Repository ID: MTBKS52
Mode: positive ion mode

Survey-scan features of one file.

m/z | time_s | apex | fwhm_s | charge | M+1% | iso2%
113.960 | 416 | 5.1e1 | 4 | - | - | -
141.957 | 416 | 3.4e1 | 5 | - | - | -
157.997 | 416 | 1.8e1 | 6 | - | - | -
112.012 | 418 | 3.4e1 | 6 | - | - | -
141.954 | 419 | 3.8e1 | 4 | 1 | 18 | -
563.275 | 419 | 1.6e1 | 4 | - | - | -
186.951 | 420 | 4.6e1 | 6 | - | - | -
491.142 | 420 | 1.8e1 | 4 | - | - | -
557.160 | 420 | 2.3e1 | 4 | - | - | -
831.197 | 421 | 1.8e1 | 4 | - | - | -
497.133 | 422 | 5.0e1 | 6 | - | - | -
169.977 | 422 | 1.6e1 | 4 | - | - | -
839.219 | 423 | 2.3e1 | 4 | - | - | -
100.507 | 424 | 1.8e1 | 14 | - | - | -
714.050 | 425 | 3.3e1 | 5 | - | - | -
330.070 | 425 | 3.2e1 | 4 | - | - | -
171.989 | 425 | 1.7e1 | 6 | - | - | -
128.947 | 425 | 6.4e1 | 5 | - | - | -
549.123 | 426 | 2.3e1 | 5 | - | - | -
528.146 | 426 | 6.7e1 | 6 | - | - | -
114.966 | 427 | 1.4e1 | 5 | - | - | -
186.954 | 427 | 5.9e1 | 10 | - | - | -
346.258 | 428 | 2.3e1 | 5 | - | - | -
145.930 | 428 | 1.7e1 | 5 | - | - | -
714.371 | 429 | 2.6e1 | 5 | - | - | -
713.356 | 429 | 7.3e1 | 3 | - | - | -
149.128 | 429 | 5.6e1 | 4 | - | - | -
257.186 | 429 | 3.8e1 | 4 | - | - | -
177.121 | 429 | 3.2e1 | 5 | - | - | -
384.140 | 429 | 2.0e1 | 6 | - | - | -
135.114 | 429 | 1.7e1 | 2 | - | - | -
311.214 | 430 | 2.4e1 | 6 | - | - | -
159.112 | 430 | 2.0e1 | 6 | - | - | -
365.134 | 430 | 4.9e1 | 3 | - | - | -
680.414 | 430 | 2.8e1 | 4 | - | - | -
163.038 | 430 | 1.5e1 | 3 | - | - | -
383.144 | 431 | 7.3e1 | 6 | - | - | -
307.083 | 431 | 3.0e1 | 3 | - | - | -
112.954 | 431 | 1.4e1 | 4 | - | - | -
266.055 | 431 | 6.5e1 | 5 | - | - | -
